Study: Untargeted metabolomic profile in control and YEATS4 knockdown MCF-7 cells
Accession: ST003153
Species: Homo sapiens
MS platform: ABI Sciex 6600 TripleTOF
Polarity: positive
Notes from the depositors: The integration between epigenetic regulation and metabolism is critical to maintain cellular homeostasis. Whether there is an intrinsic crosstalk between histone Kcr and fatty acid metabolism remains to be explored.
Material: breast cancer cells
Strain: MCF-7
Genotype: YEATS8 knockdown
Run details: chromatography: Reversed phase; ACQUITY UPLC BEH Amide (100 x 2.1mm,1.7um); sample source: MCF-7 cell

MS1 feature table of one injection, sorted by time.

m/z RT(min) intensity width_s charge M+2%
246.161 1.08 3.0e3 13 - -
273.447 1.08 2.8e3 6 - -
120.068 1.08 2.7e3 10 - -
823.639 1.08 1.9e3 27 - -
206.145 1.09 3.0e3 14 1 -
227.183 1.11 2.6e3 11 - -
258.169 1.12 3.6e3 7 - -
310.212 1.12 1.9e3 34 - -
797.620 1.13 2.5e3 28 - -
256.273 1.13 1.8e3 10 - -
273.449 1.13 1.5e3 8 - -
385.287 1.14 1.7e3 19 - -
318.311 1.15 9.9e3 7 1 4
244.271 1.16 3.1e3 7 1 -
70.067 1.17 1.1e4 7 1 -
344.240 1.17 6.0e3 11 1 -
355.076 1.19 4.6e3 11 1 9
246.251 1.19 3.4e3 3 1 -
296.146 1.22 3.7e3 17 - -
242.293 1.22 3.2e3 6 1 -
280.172 1.26 1.9e3 29 - -
388.269 1.29 5.6e3 11 1 -
214.260 1.30 5.2e3 5 1 -
163.128 1.33 4.3e3 11 1 -
557.308 1.33 1.8e3 19 - -
218.219 1.34 2.2e3 7 - -
812.648 1.36 5.1e3 10 - -
211.114 1.36 2.9e3 11 1 -
309.149 1.36 2.3e3 20 - -
385.287 1.37 3.0e3 18 - -
763.542 1.37 3.0e3 26 - -
623.529 1.37 2.1e3 29 - -
327.021 1.38 1.6e3 35 - -
314.104 1.38 1.6e3 9 - -
206.096 1.39 1.8e3 22 - -
597.511 1.42 3.2e3 17 - -
740.551 1.44 9.3e3 39 1 -
254.219 1.45 2.0e3 9 - -
339.302 1.46 6.9e3 29 1 -
327.213 1.46 3.4e3 9 - -
